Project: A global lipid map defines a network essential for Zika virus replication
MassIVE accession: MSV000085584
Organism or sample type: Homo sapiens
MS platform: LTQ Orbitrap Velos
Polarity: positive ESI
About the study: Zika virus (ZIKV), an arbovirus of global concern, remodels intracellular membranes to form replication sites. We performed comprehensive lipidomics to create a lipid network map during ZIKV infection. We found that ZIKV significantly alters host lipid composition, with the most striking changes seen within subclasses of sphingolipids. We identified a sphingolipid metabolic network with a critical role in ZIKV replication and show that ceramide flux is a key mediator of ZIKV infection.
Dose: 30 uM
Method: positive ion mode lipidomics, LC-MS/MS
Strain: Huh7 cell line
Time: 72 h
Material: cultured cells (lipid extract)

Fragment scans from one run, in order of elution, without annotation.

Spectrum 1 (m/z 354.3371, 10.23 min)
strong (>30%): 312.369 336.341 354.334
medium (5-30%): 103.130 295.277 313.310 337.375
weak (<5%): 106.110 119.024 175.217 226.148 228.256 259.281 267.129 268.805 284.190 295.959 297.002 308.324 310.368 319.370

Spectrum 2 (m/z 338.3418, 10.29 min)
strong (>30%): 303.347 321.392
medium (5-30%): 88.052 102.129 240.251 254.268 278.323 282.319 320.261
weak (<5%): 85.085 123.137 135.098 149.138 180.958 182.794 191.068 198.181 221.236 223.116 225.227 226.259 250.270 257.026 267.310 279.273 294.268 296.308 302.197

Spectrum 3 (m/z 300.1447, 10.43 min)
strong (>30%): 282.248 283.251
medium (5-30%): 184.919 199.173 212.141 239.294 257.260 273.332
weak (<5%): 69.017 184.036 186.208 199.951 240.163 242.086 243.307 258.937 263.960 265.166

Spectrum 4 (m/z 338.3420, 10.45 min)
strong (>30%): 303.263 321.327
medium (5-30%): 88.005 226.261 254.259 268.307 278.200 282.241 320.314
weak (<5%): 102.053 111.031 112.037 137.035 185.191 196.062 198.179 233.193 238.230 250.202 264.282 279.204 294.306 295.197 296.962 304.369 305.219 310.275 322.379

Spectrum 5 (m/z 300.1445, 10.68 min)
strong (>30%): 282.266
medium (5-30%): 105.948 142.989 150.169 210.031 237.262 240.077 243.081 254.109 258.716 264.171 283.233
weak (<5%): 83.107 200.177 241.066 247.255 254.772 256.293

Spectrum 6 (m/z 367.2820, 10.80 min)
strong (>30%): 349.312 350.267
medium (5-30%): 88.106 175.121 197.105 201.174 251.141 255.266 273.215 280.283 283.331 307.067 308.873 322.312 331.221 339.370
weak (<5%): 83.086 123.058 159.175 189.121 226.234 235.246 293.260 296.247 297.355 307.757 331.874 337.258

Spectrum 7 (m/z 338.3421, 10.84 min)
strong (>30%): 321.347
medium (5-30%): 87.990 102.135 251.316 278.069 320.323
weak (<5%): 95.015 135.109 142.013 149.123 153.174 170.184 199.150 247.223 250.205 252.966 257.099 261.299 267.299 279.234 280.268 280.993 294.260 295.039 302.107 310.360

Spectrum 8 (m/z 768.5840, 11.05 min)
strong (>30%): 199.149 227.204
medium (5-30%): 751.574
weak (<5%): 243.274 271.224 331.350 709.460 711.393 750.584

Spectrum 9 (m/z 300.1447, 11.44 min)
strong (>30%): 282.324 283.240
medium (5-30%): 168.083 170.192 170.965 240.256 258.153 265.029
weak (<5%): 88.094 106.099 111.031 148.011 188.005 198.183 200.201 241.266 268.277

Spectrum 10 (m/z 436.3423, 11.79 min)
strong (>30%): 149.024
medium (5-30%): 104.070 148.096 167.035 179.787 185.811 252.315 387.478 418.352

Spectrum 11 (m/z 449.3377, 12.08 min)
strong (>30%): 431.427
medium (5-30%): 142.045 154.133 228.233 234.093 239.198 243.178 267.260 276.341 289.991 291.234 313.377 320.245 334.354 339.189 373.727 385.123 386.121 390.696 396.367 403.392 432.296
weak (<5%): 197.148 216.167 256.849 302.182 331.028 333.174

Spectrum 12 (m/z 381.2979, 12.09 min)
strong (>30%): 363.345
medium (5-30%): 241.247 243.191 255.207 265.234 268.170 269.278 285.262 299.350 311.349 322.111 323.065 345.095 353.382 362.417 364.357
weak (<5%): 97.091 109.023 111.046 229.246 245.174 251.136 263.233 270.339 294.367 296.210 320.376 349.387

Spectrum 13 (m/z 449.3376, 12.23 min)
strong (>30%): 431.443
medium (5-30%): 125.104 141.130 237.275 290.289 301.085 317.374 321.103 328.758 350.423 391.141 410.928 413.338 432.368 438.452 440.923
weak (<5%): 118.997 143.087 199.126 309.189 358.357 368.997 371.250 388.918

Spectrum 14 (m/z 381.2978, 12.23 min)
strong (>30%): 381.298
weak (<5%): 207.260 342.107

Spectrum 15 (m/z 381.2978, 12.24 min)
strong (>30%): 345.218 363.390
medium (5-30%): 137.096 186.066 195.090 203.234 222.185 239.259 241.240 251.142 265.091 268.301 271.258 285.033 289.311 294.310 296.221 299.162 311.337 321.351 322.976 324.062 335.395 337.271 339.422 353.661 362.366 364.361

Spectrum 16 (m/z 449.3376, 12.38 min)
strong (>30%): 141.097 413.446 431.374 432.115
medium (5-30%): 86.024 139.997 179.108 233.168 280.282 290.244 291.175 307.280 319.333 329.264 343.300 344.268 346.373 352.290 362.169 365.190 386.286 391.271 392.252 393.948 403.945 405.095 409.954 421.434

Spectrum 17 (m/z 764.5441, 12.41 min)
strong (>30%): 730.627 746.586
medium (5-30%): 183.996 747.497

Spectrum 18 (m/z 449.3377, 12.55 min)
strong (>30%): 142.150 291.287 431.449
medium (5-30%): 85.095 100.021 109.107 137.031 167.150 237.073 267.715 289.360 290.194 308.256 317.003 324.355 334.321 337.366 361.358 362.315 363.932 367.347 390.140 391.307 405.023 411.357 413.375 433.260 440.499

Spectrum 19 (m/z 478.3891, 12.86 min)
strong (>30%): 124.999 149.025 184.074 304.989 322.346 324.353 384.668 465.939

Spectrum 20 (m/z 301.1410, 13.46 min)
strong (>30%): 240.282 283.316
medium (5-30%): 109.060 141.097 191.153 203.190 214.763 227.193 245.125 255.269 282.250
weak (<5%): 81.087 257.123 265.103 284.922

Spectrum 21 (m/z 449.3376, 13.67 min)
strong (>30%): 141.104 291.174 389.340 431.444 432.406
medium (5-30%): 95.129 192.021 219.253 249.108 281.293 289.267 290.159 292.036 293.330 298.168 313.117 318.690 330.174 333.052 349.370 362.371 365.208 369.420 370.422 371.373 390.888 421.145 433.323

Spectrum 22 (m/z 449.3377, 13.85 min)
strong (>30%): 431.463
medium (5-30%): 135.113 148.984 203.182 243.173 290.251 291.289 308.277 309.258 313.111 333.722 360.752 362.371 376.038 389.140 391.002 399.468 404.242 420.015 432.283
weak (<5%): 196.151 231.270 379.265 403.461 405.305 415.385 417.350 433.282

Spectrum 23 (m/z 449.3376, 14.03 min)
strong (>30%): 291.213 431.463
medium (5-30%): 85.052 136.966 141.125 225.924 244.273 289.229 290.116 309.267 335.239 337.354 343.262 349.841 353.356 362.852 375.113 381.362 389.208 390.201 391.093 392.327 408.693 413.383 415.062 417.449 433.361 438.439

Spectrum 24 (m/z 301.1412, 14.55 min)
strong (>30%): 228.286 245.296 273.312 283.317
medium (5-30%): 133.087 158.922 171.049 185.208 213.246 216.227 241.011 245.962 255.286 257.277 274.018 284.179
weak (<5%): 225.191 227.181 269.206

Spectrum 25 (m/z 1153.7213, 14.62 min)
strong (>30%): 509.163 816.544 817.643 819.413 839.731 846.727 853.388 905.322 1010.442 1012.023 1036.761 1093.842 1095.128 1095.772 1109.531 1117.546 1118.147
medium (5-30%): 512.997 738.706 775.502 818.604 843.053 955.571 1017.283 1061.055 1066.829 1080.722 1116.759

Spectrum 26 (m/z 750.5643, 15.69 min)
strong (>30%): 478.412 496.373
medium (5-30%): 184.071 497.010 691.496 732.630

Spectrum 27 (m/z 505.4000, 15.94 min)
strong (>30%): 181.098 407.406 426.384 444.247 487.334 488.308
medium (5-30%): 140.922 168.095 177.052 267.195 285.168 299.050 319.687 353.288 384.849 385.822 399.354 403.670 411.279 418.474 438.333 446.288 476.187
weak (<5%): 191.081

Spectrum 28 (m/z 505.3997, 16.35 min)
strong (>30%): 265.181 487.525 488.421 493.785 496.823
medium (5-30%): 165.013 174.169 263.325 283.078 291.739 307.350 321.000 353.325 354.260 355.333 376.200 385.426 386.368 388.683 407.470 417.292 445.268 456.525 459.242 477.505 481.518
weak (<5%): 401.344 421.358

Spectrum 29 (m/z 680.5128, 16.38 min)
strong (>30%): 184.074
medium (5-30%): 185.077 186.078
weak (<5%): 125.000

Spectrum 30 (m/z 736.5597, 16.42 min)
strong (>30%): 595.533 678.598
medium (5-30%): 551.570
weak (<5%): 549.613 550.608 596.457 677.934
